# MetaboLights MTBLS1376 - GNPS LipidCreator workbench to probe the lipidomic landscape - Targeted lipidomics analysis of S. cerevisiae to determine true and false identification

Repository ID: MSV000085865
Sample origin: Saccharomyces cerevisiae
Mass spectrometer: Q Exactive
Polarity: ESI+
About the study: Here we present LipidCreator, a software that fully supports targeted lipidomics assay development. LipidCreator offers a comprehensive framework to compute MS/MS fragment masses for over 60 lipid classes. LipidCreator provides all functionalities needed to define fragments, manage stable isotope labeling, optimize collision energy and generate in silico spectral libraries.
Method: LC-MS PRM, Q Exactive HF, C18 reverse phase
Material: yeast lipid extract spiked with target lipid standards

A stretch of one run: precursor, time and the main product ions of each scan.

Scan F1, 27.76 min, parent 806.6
56.0 = 4
61.1 = 4
62.5 = 4
62.9 = 4
65.7 = 5
68.2 = 5
77.5 = 4
83.8 = 5
97.2 = 5
130.9 = 4
164.2 = 4
212.0 = 30
212.0 = 100
218.9 = 10
227.4 = 4
237.5 = 4
246.4 = 4
248.0 = 4
286.7 = 4
334.6 = 4
340.6 = 4
406.9 = 4
461.4 = 5
494.7 = 5
660.4 = 4
790.8 = 5

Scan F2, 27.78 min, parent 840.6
60.5 = 6
60.6 = 5
62.8 = 5
63.0 = 7
63.0 = 5
65.5 = 7
65.6 = 6
68.6 = 7
82.7 = 5
84.0 = 7
101.5 = 6
106.6 = 5
129.0 = 6
133.1 = 5
147.3 = 5
185.5 = 7
212.0 = 100
212.0 = 55
303.5 = 13
319.7 = 5
328.7 = 5
528.8 = 7
546.8 = 45
615.2 = 6
644.8 = 23

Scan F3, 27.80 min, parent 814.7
57.9 = 4
65.0 = 4
70.1 = 4
70.7 = 4
76.9 = 3
85.9 = 4
145.8 = 4
150.3 = 4
167.5 = 4
172.8 = 4
184.3 = 4
211.7 = 24
211.7 = 100
303.5 = 11
343.2 = 4
505.4 = 4
604.0 = 5
631.6 = 4

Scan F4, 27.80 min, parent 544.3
52.1 = 4
53.2 = 4
53.6 = 4
58.3 = 4
59.4 = 3
63.2 = 5
65.5 = 4
79.0 = 5
82.2 = 5
92.2 = 4
120.4 = 4
212.0 = 27
212.0 = 100
303.5 = 15
517.9 = 4

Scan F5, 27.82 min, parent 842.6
60.4 = 5
60.4 = 4
60.6 = 5
62.8 = 6
65.6 = 5
65.6 = 6
71.2 = 5
71.3 = 5
74.2 = 5
74.4 = 5
93.5 = 4
99.2 = 5
135.3 = 6
198.3 = 5
212.0 = 100
212.0 = 34
248.5 = 6
303.5 = 17
410.4 = 5
419.1 = 5
516.5 = 5
715.5 = 6

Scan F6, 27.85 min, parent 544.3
50.8 = 3
51.3 = 3
53.3 = 3
57.5 = 3
67.0 = 3
67.6 = 4
70.6 = 4
70.7 = 3
77.1 = 3
84.7 = 3
126.1 = 3
128.5 = 3
132.4 = 4
143.3 = 3
152.2 = 3
169.1 = 4
169.7 = 3
173.8 = 3
182.5 = 4
211.8 = 16
211.8 = 100
303.5 = 17
416.1 = 4

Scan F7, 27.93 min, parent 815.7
65.6 = 6
68.3 = 6
71.2 = 6
80.7 = 5
131.4 = 5
133.2 = 5
168.8 = 6
181.9 = 5
182.3 = 5
185.5 = 5
212.0 = 100
212.0 = 64
240.5 = 6
248.8 = 5
281.6 = 5
303.5 = 23
371.6 = 6
566.6 = 6
758.6 = 6
778.0 = 6

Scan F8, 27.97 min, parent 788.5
58.2 = 4
58.3 = 4
59.9 = 4
65.6 = 4
68.2 = 5
71.1 = 4
74.3 = 3
77.0 = 3
77.9 = 4
93.4 = 4
93.7 = 4
99.1 = 4
102.6 = 4
133.1 = 4
164.3 = 5
167.3 = 4
180.1 = 3
212.0 = 100
303.5 = 17
325.3 = 4
326.2 = 4
333.1 = 4
372.3 = 4
512.0 = 4
520.3 = 4

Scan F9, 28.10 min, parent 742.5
57.2 = 5
58.2 = 6
58.8 = 6
60.1 = 5
60.9 = 7
63.1 = 7
65.4 = 6
65.4 = 5
69.4 = 6
71.1 = 6
73.9 = 6
74.5 = 6
74.8 = 6
85.0 = 6
91.7 = 6
98.1 = 6
121.5 = 5
138.9 = 7
197.8 = 6
204.6 = 6
212.0 = 100
212.0 = 67
324.0 = 7
375.3 = 6
528.8 = 9
546.8 = 29
603.4 = 6

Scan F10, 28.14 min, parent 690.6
51.3 = 5
57.6 = 5
58.3 = 5
60.6 = 6
60.6 = 5
62.8 = 6
63.0 = 7
65.4 = 6
65.4 = 5
65.5 = 5
66.1 = 5
68.3 = 6
69.9 = 6
77.2 = 5
81.8 = 6
108.2 = 6
159.1 = 5
167.1 = 6
177.9 = 5
193.9 = 5
212.0 = 60
212.0 = 100
274.8 = 6
278.1 = 6
302.2 = 5
303.5 = 13
396.8 = 6
539.4 = 7

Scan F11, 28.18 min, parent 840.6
60.6 = 6
60.6 = 6
63.0 = 6
63.0 = 6
64.6 = 6
65.6 = 7
66.8 = 5
68.4 = 5
78.9 = 6
98.9 = 5
104.8 = 5
119.2 = 5
133.7 = 6
146.7 = 6
154.9 = 5
159.5 = 5
211.0 = 6
212.0 = 100
212.0 = 61
269.0 = 5
332.0 = 6
498.6 = 7
513.5 = 7
537.5 = 6
546.8 = 25
680.1 = 7
686.1 = 7
759.7 = 7

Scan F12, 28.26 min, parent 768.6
58.3 = 4
58.3 = 4
60.5 = 3
62.2 = 4
65.5 = 4
65.6 = 3
66.0 = 3
68.4 = 5
90.1 = 3
127.8 = 4
133.7 = 4
144.7 = 4
155.6 = 3
165.0 = 4
181.8 = 4
212.0 = 100
234.2 = 4
295.2 = 4
303.5 = 19
376.8 = 17
474.8 = 15
692.8 = 4

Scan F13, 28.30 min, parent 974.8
83.7 = 6
93.8 = 6
107.1 = 6
143.8 = 5
171.5 = 6
172.8 = 6
212.0 = 73
212.0 = 100
225.8 = 6
303.5 = 24
339.5 = 7
395.1 = 6
612.7 = 6
719.3 = 7
794.7 = 7
800.1 = 6

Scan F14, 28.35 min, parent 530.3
60.5 = 4
63.0 = 4
65.5 = 3
65.5 = 4
74.2 = 3
77.4 = 4
77.7 = 4
81.1 = 4
103.5 = 3
103.6 = 3
134.7 = 4
134.8 = 3
142.5 = 4
212.0 = 100
212.5 = 3
215.6 = 3
303.5 = 12
346.7 = 4
355.8 = 4

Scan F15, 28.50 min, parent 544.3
65.1 = 4
67.8 = 4
70.7 = 5
77.3 = 5
79.1 = 4
81.8 = 4
82.5 = 4
83.5 = 5
97.5 = 5
107.5 = 5
172.1 = 6
205.9 = 5
211.8 = 38
211.8 = 100
303.5 = 11
359.9 = 5
361.9 = 6
481.4 = 5
539.8 = 5

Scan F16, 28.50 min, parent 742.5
51.7 = 5
58.2 = 6
60.5 = 5
62.3 = 5
62.9 = 5
63.1 = 6
65.7 = 6
68.3 = 5
68.4 = 5
68.4 = 6
71.4 = 5
77.3 = 5
78.8 = 5
80.5 = 5
111.7 = 5
124.5 = 5
134.6 = 5
185.9 = 5
212.0 = 100
212.0 = 45
212.0 = 6
512.0 = 5
528.8 = 6
546.8 = 12
547.6 = 5

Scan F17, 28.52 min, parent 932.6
79.7 = 5
88.7 = 6
90.2 = 6
194.8 = 5
212.0 = 100
212.0 = 64
304.4 = 6
319.3 = 5
329.0 = 6
438.4 = 6
540.8 = 11
546.8 = 6
688.2 = 7
717.9 = 6
736.4 = 7
806.3 = 8

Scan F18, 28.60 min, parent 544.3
53.7 = 6
55.9 = 5
58.1 = 5
58.3 = 6
59.3 = 5
60.1 = 5
60.4 = 5
65.6 = 5
71.3 = 6
77.1 = 5
79.9 = 5
85.2 = 6
152.5 = 6
154.0 = 6
160.1 = 6
166.8 = 6
194.7 = 6
202.5 = 6
212.0 = 100
212.0 = 63
257.6 = 6
287.6 = 7
303.5 = 16

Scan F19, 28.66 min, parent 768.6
57.3 = 3
59.0 = 3
60.0 = 4
60.5 = 4
61.6 = 4
62.3 = 4
63.0 = 4
65.6 = 4
65.8 = 4
68.3 = 3
68.5 = 4
75.2 = 4
80.7 = 4
81.4 = 4
87.3 = 4
105.9 = 4
154.6 = 4
158.9 = 4
164.4 = 3
165.9 = 4
208.1 = 4
212.0 = 17
212.0 = 100
303.5 = 15
376.8 = 22
431.8 = 4
474.8 = 30
540.9 = 5

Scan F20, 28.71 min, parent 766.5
54.7 = 5
58.0 = 5
58.3 = 5
63.1 = 5
65.6 = 6
65.6 = 6
68.3 = 6
71.4 = 7
84.8 = 7
85.3 = 5
99.2 = 6
140.1 = 5
204.0 = 6
212.0 = 59
212.0 = 100
241.8 = 6
254.4 = 5
263.7 = 6
271.4 = 6
280.9 = 5
303.5 = 12
318.9 = 5
418.9 = 6
444.7 = 5

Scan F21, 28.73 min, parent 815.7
60.6 = 5
62.3 = 6
63.0 = 6
69.1 = 6
71.3 = 6
77.8 = 5
89.3 = 6
94.1 = 7
98.9 = 6
100.0 = 6
108.2 = 6
130.5 = 6
149.1 = 5
178.9 = 6
194.3 = 6
212.0 = 100
212.0 = 61
266.7 = 6
303.5 = 16
326.4 = 6
361.9 = 6
405.5 = 6

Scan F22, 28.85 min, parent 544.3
51.7 = 4
60.9 = 3
61.3 = 5
62.9 = 4
65.0 = 4
67.6 = 4
73.7 = 4
80.8 = 4
85.3 = 4
96.1 = 4
106.1 = 3
119.2 = 4
156.6 = 4
161.1 = 4
168.0 = 5
184.1 = 4
186.6 = 4
211.8 = 25
211.8 = 100
216.0 = 3
230.5 = 4
280.1 = 4
303.5 = 11
324.8 = 4
356.8 = 4

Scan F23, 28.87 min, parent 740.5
55.4 = 4
55.5 = 4
56.4 = 4
58.3 = 4
60.8 = 3
63.0 = 4
63.0 = 5
63.1 = 3
65.6 = 3
71.3 = 4
77.8 = 3
77.9 = 3
139.3 = 4
157.9 = 3
196.2 = 4
212.0 = 15
212.0 = 100
245.4 = 4
303.5 = 17
336.5 = 3
345.9 = 4
346.0 = 3
347.6 = 4
372.6 = 4
472.1 = 4
483.6 = 4
531.5 = 4
737.4 = 4

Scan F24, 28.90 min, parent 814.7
61.4 = 4
65.1 = 6
65.1 = 5
78.1 = 4
95.3 = 5
102.6 = 5
124.2 = 4
152.2 = 4
211.7 = 42
211.7 = 100
303.5 = 23
516.8 = 5

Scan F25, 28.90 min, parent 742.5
54.2 = 4
58.3 = 4
58.3 = 4
58.7 = 3
63.0 = 4
63.1 = 4
65.6 = 4
65.6 = 3
88.0 = 3
96.3 = 4
103.6 = 3
113.5 = 4
131.9 = 4
171.1 = 3
179.1 = 3
195.5 = 3
204.3 = 4
212.0 = 100
264.8 = 3
270.9 = 3
272.3 = 3
279.8 = 3
303.5 = 15
314.7 = 4
404.5 = 3
601.4 = 3
624.1 = 4

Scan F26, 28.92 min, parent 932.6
65.6 = 6
65.6 = 6
65.7 = 5
71.3 = 5
71.3 = 5
96.2 = 6
116.1 = 6
121.5 = 7
139.1 = 6
171.1 = 5
189.9 = 6
198.6 = 6
199.4 = 5
212.0 = 100
212.0 = 60
214.3 = 5
243.0 = 5
303.5 = 16
388.0 = 6
540.8 = 8
614.4 = 7
662.6 = 6
687.2 = 6
895.9 = 6

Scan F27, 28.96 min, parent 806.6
60.4 = 4
60.4 = 4
63.2 = 4
65.4 = 4
65.6 = 5
78.2 = 3
80.6 = 3
123.1 = 4
176.4 = 4
180.1 = 4
212.0 = 19
212.0 = 100
216.8 = 4
253.2 = 4
255.1 = 4
281.0 = 4
414.8 = 14
426.4 = 4
500.0 = 4
512.8 = 6
513.7 = 4
619.2 = 5

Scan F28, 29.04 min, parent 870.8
60.7 = 5
63.1 = 5
65.6 = 5
65.6 = 6
65.6 = 7
65.6 = 6
65.6 = 5
68.4 = 6
73.1 = 4
77.6 = 5
84.8 = 5
89.0 = 5
90.8 = 5
96.1 = 5
96.6 = 5
140.0 = 5
145.0 = 4
200.7 = 5
212.0 = 100
212.0 = 41
244.7 = 5
303.5 = 24
325.3 = 5
481.5 = 5
499.5 = 5

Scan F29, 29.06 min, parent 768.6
55.1 = 4
58.2 = 4
60.5 = 4
60.6 = 4
63.8 = 4
65.5 = 4
65.6 = 4
65.6 = 4
68.3 = 4
68.4 = 4
77.7 = 4
83.6 = 4
114.4 = 4
137.9 = 4
144.6 = 4
160.7 = 4
212.0 = 100
259.4 = 4
283.9 = 4
312.6 = 4
376.8 = 31
394.9 = 7
435.1 = 4
474.8 = 24
489.2 = 4

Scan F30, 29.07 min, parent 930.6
65.6 = 6
65.7 = 6
67.6 = 4
71.1 = 5
77.8 = 5
88.8 = 4
104.4 = 4
104.8 = 5
110.9 = 5
114.2 = 6
137.9 = 5
212.0 = 36
212.0 = 100
246.7 = 5
262.7 = 4
278.7 = 5
293.6 = 5
303.5 = 19
467.4 = 5
538.8 = 6
587.4 = 5
806.7 = 5
832.6 = 4

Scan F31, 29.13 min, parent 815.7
58.2 = 4
59.2 = 4
60.5 = 5
60.6 = 4
65.7 = 5
66.7 = 4
68.3 = 4
71.4 = 5
71.4 = 4
73.3 = 4
77.9 = 4
77.9 = 4
89.5 = 4
117.5 = 4
142.3 = 4
199.8 = 4
212.0 = 25
212.0 = 100
288.4 = 5
303.5 = 20
334.3 = 4
341.4 = 5
496.0 = 4
596.1 = 5
691.9 = 4

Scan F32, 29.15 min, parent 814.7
70.5 = 5
70.7 = 5
77.1 = 5
77.2 = 5
77.3 = 6
88.5 = 5
93.7 = 5
110.9 = 5
120.8 = 5
130.7 = 5
131.8 = 5
137.8 = 5
138.3 = 5
211.7 = 51
211.7 = 100
226.5 = 5
248.6 = 6
283.3 = 5
303.5 = 11
577.0 = 5

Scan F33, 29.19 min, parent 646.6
54.1 = 4
56.2 = 4
58.2 = 4
60.0 = 4
60.6 = 5
61.0 = 4
63.0 = 4
63.9 = 4
65.5 = 4
65.5 = 5
69.8 = 4
86.8 = 5
93.8 = 4
93.8 = 4
98.0 = 4
98.0 = 4
108.2 = 5
138.0 = 5
164.0 = 5
200.0 = 5
212.0 = 100
212.0 = 21
220.5 = 4
243.2 = 4
258.4 = 4
303.5 = 11
452.3 = 4
486.7 = 4

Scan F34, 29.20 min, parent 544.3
56.6 = 4
57.9 = 5
58.4 = 5
61.6 = 4
61.7 = 4
64.9 = 4
65.0 = 6
65.5 = 5
66.7 = 4
74.2 = 4
77.2 = 4
80.6 = 4
84.5 = 4
111.6 = 4
159.8 = 4
211.8 = 100
211.8 = 33
221.3 = 4
250.9 = 5
303.5 = 20
327.1 = 4
375.8 = 5
391.8 = 5
443.7 = 5

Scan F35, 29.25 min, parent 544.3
60.2 = 5
62.7 = 4
65.2 = 4
68.0 = 5
72.1 = 4
74.3 = 4
77.2 = 6
77.2 = 4
78.7 = 4
97.5 = 4
122.6 = 5
130.3 = 5
132.9 = 4
135.3 = 5
200.9 = 5
211.8 = 35
211.8 = 100
254.6 = 4
303.5 = 11
334.1 = 5
335.1 = 4
454.6 = 5
486.5 = 5

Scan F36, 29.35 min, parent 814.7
65.2 = 4
65.2 = 3
67.9 = 4
70.8 = 3
77.2 = 3
85.9 = 3
107.2 = 3
121.1 = 3
134.3 = 3
143.7 = 3
153.1 = 3
170.4 = 3
179.6 = 3
211.7 = 100
213.3 = 3
215.4 = 3
229.0 = 3
288.0 = 3
303.5 = 12
369.7 = 3
389.5 = 3
401.1 = 3
411.0 = 4
574.9 = 4

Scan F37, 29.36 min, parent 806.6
56.1 = 4
56.3 = 4
56.5 = 4
56.7 = 5
56.7 = 5
58.0 = 5
58.3 = 4
65.6 = 5
65.6 = 4
65.6 = 5
93.2 = 4
101.8 = 4
105.0 = 4
114.2 = 4
119.2 = 4
170.5 = 5
212.0 = 34
212.0 = 100
218.9 = 10
225.5 = 4
414.8 = 25
415.0 = 5
451.9 = 5
512.8 = 9

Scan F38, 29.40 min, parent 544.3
56.2 = 5
58.5 = 4
60.3 = 5
60.6 = 5
60.6 = 4
62.8 = 5
65.6 = 7
65.6 = 5
67.4 = 5
68.3 = 4
74.5 = 5
79.9 = 5
109.7 = 4
113.3 = 6
161.0 = 5
163.4 = 5
184.2 = 4
212.0 = 100
212.0 = 20
227.9 = 4
230.9 = 5
260.7 = 6
303.5 = 20
419.1 = 5

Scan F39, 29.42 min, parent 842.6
63.0 = 4
65.6 = 5
65.6 = 3
67.8 = 4
77.8 = 4
80.1 = 5
81.3 = 4
91.7 = 4
130.7 = 4
140.0 = 4
212.0 = 16
212.0 = 100
252.9 = 4
303.5 = 18
494.5 = 4
553.9 = 4

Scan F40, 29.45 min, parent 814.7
56.8 = 5
57.6 = 6
67.8 = 6
73.8 = 5
77.1 = 5
77.2 = 6
78.0 = 6
79.9 = 6
81.6 = 5
83.8 = 5
88.6 = 6
92.2 = 6
130.5 = 5
141.5 = 6
141.9 = 6
148.9 = 5
151.9 = 5
170.6 = 6
188.2 = 5
195.0 = 7
211.7 = 82
211.7 = 100
235.6 = 6
303.5 = 29
305.0 = 5
468.0 = 7
617.5 = 7

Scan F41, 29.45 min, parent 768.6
54.8 = 3
55.0 = 3
60.5 = 3
60.6 = 3
63.0 = 4
63.1 = 3
65.5 = 4
80.4 = 3
85.6 = 3
113.4 = 3
139.8 = 3
163.5 = 4
175.6 = 4
211.5 = 3
212.0 = 100
230.1 = 3
260.4 = 3
274.4 = 3
303.5 = 7
354.3 = 4
376.8 = 35
394.9 = 12
399.5 = 3
473.4 = 4
474.8 = 34

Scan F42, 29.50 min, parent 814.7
58.8 = 4
60.3 = 4
62.6 = 5
74.0 = 5
130.6 = 5
146.0 = 4
154.2 = 4
200.6 = 5
211.7 = 47
211.7 = 100
219.5 = 4
303.5 = 13
370.1 = 5
413.1 = 5
418.9 = 5
490.1 = 6
606.3 = 4

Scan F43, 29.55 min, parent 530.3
54.2 = 4
56.0 = 5
57.8 = 5
63.0 = 5
63.0 = 5
68.1 = 5
88.4 = 6
100.5 = 6
105.4 = 5
115.1 = 5
116.6 = 5
133.7 = 5
171.1 = 7
212.0 = 100
212.0 = 44
303.5 = 13
359.2 = 6
495.4 = 9

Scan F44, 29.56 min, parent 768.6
60.0 = 6
64.4 = 5
66.8 = 8
67.8 = 7
77.0 = 6
101.6 = 6
143.2 = 7
214.5 = 6
298.0 = 7
345.0 = 6
376.8 = 100
379.9 = 7
394.9 = 12
474.8 = 52
532.4 = 6
712.8 = 32
739.7 = 6

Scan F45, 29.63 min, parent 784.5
55.3 = 4
63.0 = 4
65.6 = 4
65.6 = 5
66.3 = 3
68.3 = 4
71.3 = 4
72.3 = 4
72.7 = 4
76.1 = 4
78.5 = 4
93.5 = 4
109.7 = 4
112.8 = 4
118.1 = 4
162.5 = 4
172.5 = 4
212.0 = 100
212.0 = 17
253.0 = 5
303.5 = 19
325.6 = 5
344.2 = 4
351.0 = 4
392.8 = 43

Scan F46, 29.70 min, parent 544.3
51.6 = 4
64.9 = 4
65.1 = 4
73.2 = 4
76.0 = 4
87.4 = 4
112.2 = 4
115.5 = 4
125.2 = 4
126.8 = 4
132.3 = 5
134.8 = 5
191.9 = 5
211.8 = 35
211.8 = 100
282.4 = 5
297.6 = 4
303.5 = 13
349.1 = 4
349.7 = 4

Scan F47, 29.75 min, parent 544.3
51.3 = 4
55.0 = 4
56.8 = 4
60.5 = 4
60.7 = 4
61.3 = 4
63.9 = 4
63.9 = 4
65.1 = 4
65.8 = 4
66.3 = 4
73.2 = 5
84.5 = 4
84.7 = 4
211.3 = 4
211.8 = 100
211.8 = 26
250.4 = 4
303.5 = 12
364.9 = 4
398.4 = 5
403.4 = 5

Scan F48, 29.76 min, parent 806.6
60.5 = 4
63.0 = 4
63.0 = 4
64.7 = 3
65.6 = 4
65.6 = 4
71.1 = 4
72.3 = 4
72.4 = 4
79.3 = 3
92.9 = 3
96.5 = 3
100.9 = 4
121.0 = 4
125.7 = 3
149.8 = 3
169.4 = 4
212.0 = 100
218.9 = 9
303.5 = 12
414.8 = 25
512.8 = 14
549.6 = 4

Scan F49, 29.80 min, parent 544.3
50.3 = 4
50.4 = 4
56.9 = 4
60.5 = 4
63.0 = 4
63.0 = 4
65.5 = 4
71.8 = 5
76.4 = 4
86.6 = 4
89.7 = 4
110.7 = 4
149.4 = 4
151.5 = 4
177.7 = 4
194.7 = 4
212.0 = 20
212.0 = 100
244.1 = 4
245.5 = 4
279.6 = 4
303.5 = 10
468.3 = 4

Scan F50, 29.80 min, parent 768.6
55.9 = 6
70.6 = 6
73.6 = 6
84.3 = 6
92.8 = 6
94.4 = 6
97.7 = 6
97.8 = 7
102.8 = 6
104.6 = 7
104.9 = 6
141.5 = 5
155.8 = 6
190.3 = 6
206.8 = 6
243.7 = 7
260.8 = 6
279.7 = 6
303.5 = 35
308.1 = 7
376.8 = 100
390.2 = 6
394.9 = 23
452.8 = 7
474.8 = 71
700.8 = 6
712.9 = 28
737.5 = 6

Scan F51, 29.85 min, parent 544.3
61.8 = 4
62.5 = 3
62.9 = 3
65.1 = 3
70.7 = 5
73.7 = 4
73.9 = 4
81.1 = 4
105.4 = 4
109.6 = 4
110.2 = 4
124.7 = 4
140.7 = 4
154.3 = 4
175.3 = 4
207.1 = 4
211.8 = 100
211.8 = 14
218.6 = 3
237.4 = 4
238.2 = 4
303.5 = 15
343.9 = 5
375.6 = 4
375.6 = 4
394.3 = 3
455.0 = 4
461.5 = 5
